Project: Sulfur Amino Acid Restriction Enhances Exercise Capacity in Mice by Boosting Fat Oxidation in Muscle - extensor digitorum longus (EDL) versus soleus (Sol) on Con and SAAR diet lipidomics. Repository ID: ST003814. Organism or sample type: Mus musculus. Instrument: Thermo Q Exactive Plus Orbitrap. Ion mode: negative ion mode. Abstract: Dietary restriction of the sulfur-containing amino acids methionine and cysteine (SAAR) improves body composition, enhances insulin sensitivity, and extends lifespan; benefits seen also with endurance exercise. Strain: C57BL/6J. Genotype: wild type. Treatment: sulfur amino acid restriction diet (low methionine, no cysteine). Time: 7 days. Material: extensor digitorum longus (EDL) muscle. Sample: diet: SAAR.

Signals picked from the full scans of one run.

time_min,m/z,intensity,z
10.87,533.455,5.7e6,1
10.87,416.074,2.6e6,1
10.87,740.660,2.0e6,1
10.87,615.458,2.0e6,1
10.87,305.249,1.9e6,1
10.94,255.107,3.0e6,-
10.94,945.573,1.9e6,1
10.97,896.566,3.8e6,1
10.99,317.249,4.3e6,-
11.01,297.280,6.8e6,1
11.01,267.233,1.9e6,1
11.06,341.270,1.4e6,1
11.13,281.249,4.8e7,1
11.13,363.252,1.4e6,1
11.15,794.498,1.2e6,1
11.22,400.322,2.5e6,1
11.27,495.442,1.2e6,1
11.32,465.431,6.2e6,1
11.32,331.264,1.4e6,1
11.34,358.312,1.8e6,1
11.43,269.249,7.6e7,1
11.43,351.252,2.1e6,1
11.48,307.264,1.5e6,1
11.55,369.301,1.6e6,1
11.69,345.280,1.4e6,1
11.79,295.264,1.5e6,1
11.85,455.247,3.2e7,1
11.88,491.224,3.9e6,1
11.88,739.519,2.3e6,1
11.90,325.311,6.1e6,1
11.92,444.105,3.4e6,1
11.95,565.243,1.4e6,1
11.95,402.301,1.4e6,1
11.95,416.317,1.2e6,1
11.99,529.265,1.2e7,1
11.99,589.517,1.2e7,1
11.99,983.875,1.0e7,1
11.99,293.176,1.7e6,-
11.99,353.200,1.4e6,-
11.99,482.364,1.3e6,1
11.99,493.462,1.3e6,1
12.02,283.264,1.7e9,1
12.02,567.535,1.2e8,1
12.02,365.267,2.4e7,1
12.02,311.168,1.5e7,1
12.02,325.184,1.4e7,1
12.02,339.200,1.0e7,1
12.02,297.153,8.7e6,1
12.02,945.573,3.7e6,1
12.02,671.520,3.5e6,1
12.02,369.301,2.4e6,-
12.02,309.174,2.1e6,-
12.02,389.268,2.0e6,1
12.02,383.190,1.4e6,-
12.04,265.148,8.2e6,1
12.04,421.226,7.7e6,1
12.04,497.078,3.4e6,1
12.04,447.270,2.1e6,-
12.04,844.513,2.0e6,1
12.04,963.906,1.7e6,1
12.04,461.144,1.5e6,1
12.04,895.770,1.5e6,1
12.06,654.302,4.4e6,1
12.06,822.529,2.2e6,1
12.11,339.269,1.8e6,1
12.13,735.582,1.5e7,1
12.13,715.613,3.2e6,1
12.20,339.327,4.7e6,1
12.20,736.514,2.0e6,1
12.20,745.502,1.9e6,1
12.20,695.631,1.2e6,1
12.22,311.296,8.3e6,1
12.22,309.280,3.4e6,1
12.29,537.489,1.5e6,1
12.32,718.575,6.5e6,1
12.32,715.600,5.7e6,1
12.32,691.556,5.6e6,1
12.32,373.313,2.6e6,1
12.36,507.478,4.8e6,1
12.36,786.529,1.9e6,-
12.39,654.303,4.5e6,1
12.41,386.343,6.2e6,1
12.41,820.514,2.6e6,1
12.46,777.577,1.5e6,1
12.48,762.530,1.0e7,1
12.57,860.545,1.9e6,-
12.57,846.530,1.3e6,1
12.60,297.280,2.2e7,1
12.62,672.293,4.3e6,1
12.62,915.598,3.7e6,1
12.62,861.549,1.7e6,-
12.62,951.576,1.4e6,1
12.62,734.310,1.3e6,1
12.64,397.332,2.6e6,1
12.69,747.518,9.0e6,1
12.69,909.549,7.0e6,1
12.69,744.590,1.7e6,1
12.71,885.550,1.4e7,-
12.71,741.615,2.9e6,-
12.76,762.601,1.4e7,-
12.76,742.632,3.1e6,-
12.76,859.587,2.3e6,1
12.81,457.369,1.7e6,1
12.83,836.545,3.4e7,1
12.83,788.545,1.8e7,1
12.83,763.605,7.1e6,1
12.83,804.518,1.4e6,1
12.85,886.555,1.0e7,1
12.85,911.561,2.2e6,-
12.88,812.545,7.2e6,1
12.92,761.582,2.0e7,-
12.97,834.529,1.8e7,1
12.97,459.327,1.9e6,1
12.99,773.533,1.8e6,1
12.99,776.546,1.5e6,1
13.02,734.310,4.7e6,1
13.06,862.560,6.0e7,1
13.08,367.358,6.0e6,1
13.08,818.534,4.0e6,1
13.08,625.426,1.3e6,1
13.11,723.662,2.7e7,1
13.11,838.560,1.6e7,1
13.11,699.618,9.9e6,1
13.11,726.637,8.4e6,1
13.11,784.492,6.7e6,1
13.11,832.549,4.2e6,1
13.11,734.477,4.0e6,1
13.11,826.537,2.0e6,1
13.13,672.293,1.4e7,1
13.15,311.295,1.2e8,1
13.15,814.560,2.2e7,-
13.15,623.598,1.3e6,1
13.18,823.623,1.6e6,1
13.18,393.298,1.5e6,1
13.20,746.605,2.9e7,1
13.20,719.587,2.7e7,1
13.20,843.592,4.7e6,1
13.20,995.911,4.3e6,1
13.22,743.631,8.6e7,1
13.22,764.545,4.0e7,1
13.22,815.563,1.2e7,-
13.22,848.544,6.0e6,1
13.22,729.615,2.0e6,1
13.22,797.602,1.9e6,1
13.27,936.576,1.2e6,1
13.29,850.560,6.4e6,1
13.29,579.535,1.4e6,1
13.32,760.492,2.2e7,1
13.32,337.311,2.5e6,1
13.32,802.561,2.1e6,1
13.32,912.575,2.1e6,1
13.34,787.593,1.4e6,1
13.36,381.374,4.0e6,1
13.38,888.575,4.6e7,1
13.38,549.525,6.0e6,1
13.38,736.493,1.6e6,1
13.38,826.561,1.6e6,1
13.45,790.560,9.4e7,1
13.45,872.562,1.5e6,1
13.50,876.575,2.4e6,1
13.52,682.334,2.8e6,1
13.55,834.508,3.9e6,1
13.55,778.562,1.5e6,1
13.55,852.569,1.2e6,1
13.57,946.578,1.4e6,1
13.59,700.324,5.4e7,1
13.59,810.544,2.1e6,1
13.59,409.311,1.8e6,1
13.62,690.284,2.1e7,1
13.62,810.507,3.8e6,1
13.62,666.239,1.4e6,1
13.62,832.548,1.4e6,1
13.62,655.421,1.3e6,1
13.62,709.432,1.3e6,1
13.66,786.508,1.2e8,1
13.68,577.447,1.6e6,1
13.71,325.311,2.4e6,1
13.71,282.280,2.0e6,1
13.73,688.492,3.4e6,1
13.73,672.272,2.9e6,1
13.75,864.575,2.1e8,1
13.75,745.609,1.6e6,-
13.75,729.615,1.3e6,1
13.78,774.508,4.5e6,1
13.80,816.576,6.2e7,1
13.80,836.524,4.6e7,1
13.85,840.576,6.3e7,1
13.85,662.327,1.8e6,1
13.87,409.311,2.1e7,1
13.89,854.570,7.9e6,1
13.91,812.523,5.2e6,1
13.91,680.318,3.2e6,1
13.91,834.529,1.9e6,1
13.91,936.552,1.6e6,1
13.96,762.508,3.2e8,1
13.98,890.591,1.7e7,1
13.98,714.508,7.9e6,1
13.98,746.604,4.8e6,-
13.98,763.183,1.8e6,1
13.98,804.577,1.6e6,1
